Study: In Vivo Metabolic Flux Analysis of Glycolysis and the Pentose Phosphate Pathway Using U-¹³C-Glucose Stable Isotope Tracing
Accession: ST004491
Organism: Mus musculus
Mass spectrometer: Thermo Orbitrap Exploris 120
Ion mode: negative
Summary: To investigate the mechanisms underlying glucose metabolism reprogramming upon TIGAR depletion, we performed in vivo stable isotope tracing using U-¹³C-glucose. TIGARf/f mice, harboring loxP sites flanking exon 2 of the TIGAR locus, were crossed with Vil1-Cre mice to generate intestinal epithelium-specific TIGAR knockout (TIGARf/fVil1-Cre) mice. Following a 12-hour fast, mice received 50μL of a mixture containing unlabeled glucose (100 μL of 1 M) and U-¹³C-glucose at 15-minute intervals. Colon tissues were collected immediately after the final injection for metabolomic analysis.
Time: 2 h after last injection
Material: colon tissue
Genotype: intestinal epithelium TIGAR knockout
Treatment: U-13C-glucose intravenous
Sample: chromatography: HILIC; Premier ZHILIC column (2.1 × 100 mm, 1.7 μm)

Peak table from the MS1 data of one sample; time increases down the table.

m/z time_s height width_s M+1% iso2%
157.0618 173 4.6e5 1 - -
134.0472 173 3.0e5 1 - -
312.1301 173 3.2e5 2 18 13
157.0619 173 8.6e5 1 - -
113.0721 173 5.8e5 2 17 11
74.0247 173 4.7e5 2 - -
184.0728 174 5.3e5 2 - -
241.0466 174 3.7e5 2 18 -
258.0750 174 8.6e5 2 9 40
159.9392 174 3.5e5 5 - -
88.0404 174 2.7e5 9 - -
160.9355 174 6.6e5 2 - -
134.0472 174 3.5e5 13 - -
170.8332 174 3.3e5 1 - -
112.0517 175 6.8e5 36 - -
165.8373 175 3.7e5 1 - -
160.9355 175 8.6e5 3 - -
159.9392 176 4.8e5 2 - -
103.0401 176 1.4e6 2 4 -
73.0295 176 1.1e6 2 5 -
117.9287 176 1.0e6 2 - -
85.0043 176 3.1e5 5 - -
174.8291 176 2.7e5 10 - -
170.8333 176 1.2e6 7 7 49
168.8363 176 7.5e5 2 - -
165.8373 177 5.6e5 2 - -
168.8363 177 7.0e5 4 - -
92.0345 177 1.6e6 1 - -
118.9269 177 2.9e5 16 - -
165.8374 178 5.5e5 7 - -
141.0170 179 9.0e5 8 - -
139.9845 179 1.1e6 1 - -
160.9355 179 8.1e5 4 - -
159.9392 180 5.4e5 2 - -
268.8555 181 3.6e5 2 - -
238.9128 181 3.2e5 27 - -
270.8525 181 2.6e5 2 - -
116.0717 181 2.1e6 1 - -
168.8365 181 5.3e5 2 - -
243.0180 181 8.9e5 4 9 5
160.9359 181 7.5e5 1 - -
300.0395 182 1.6e6 3 9 -
265.1479 182 5.5e5 21 17 6
114.9493 183 3.8e5 6 - -
244.9426 183 1.0e6 4 - -
293.0316 183 9.3e5 5 13 -
159.9392 183 4.7e5 1 - -
233.0104 183 3.5e5 4 10 -
208.9659 183 3.3e5 4 - -
251.0209 183 3.1e5 4 - -
274.0609 183 3.1e5 4 11 -
198.0748 183 2.6e5 4 15 -
350.0893 183 7.1e5 3 15 -
258.0833 183 6.7e5 4 8 17
246.9397 183 6.5e5 4 6 17
326.0450 183 3.4e5 2 8 32
232.0125 183 3.1e5 4 - -
100.9336 183 3.7e5 4 - -
268.9871 183 3.5e5 4 - -
170.8332 184 7.1e5 2 - -
240.8708 184 2.7e5 27 - -
160.9360 185 5.5e5 1 - -
165.8373 186 4.5e5 1 - -
152.0023 186 4.1e5 1 - -
136.8917 186 6.6e5 13 - -
189.0402 186 2.7e5 1 - -
134.8947 187 2.0e6 13 - -
162.0560 187 6.8e5 1 11 -
256.0594 187 3.2e5 6 28 36
206.0459 187 1.9e6 2 11 -
328.0453 187 1.0e6 3 15 -
168.9894 187 3.6e5 10 - -
211.0282 187 2.9e5 2 - -
134.0472 187 2.7e5 2 - -
314.0188 187 6.3e5 2 - -
103.0401 187 3.2e5 2 - -
170.8332 188 9.0e5 3 - -
88.0404 188 3.0e5 8 - -
189.0405 188 1.9e6 2 8 1
141.0170 188 1.0e6 9 - -
134.0472 188 2.8e5 2 - -
160.9355 189 8.4e5 5 - -
165.8373 189 6.0e5 4 - -
203.0231 189 6.8e5 18 - -
114.9493 189 3.5e5 2 - -
377.9851 189 3.5e5 15 - -
141.0170 189 1.1e6 10 - -
163.8403 189 6.5e5 8 - -
190.9860 190 2.8e5 18 - -
217.0030 190 1.8e6 33 8 -
216.8538 190 6.7e5 5 - -
87.0087 190 4.4e5 2 - -
299.0826 191 4.0e5 3 23 -
118.9269 191 2.8e5 8 - -
238.9688 191 2.8e5 18 - -
343.0724 191 2.2e6 3 25 3
114.0561 192 2.4e6 1 - -
296.0082 192 2.2e6 3 9 5
129.0194 192 9.6e5 2 - -
314.0188 192 6.8e5 3 10 -
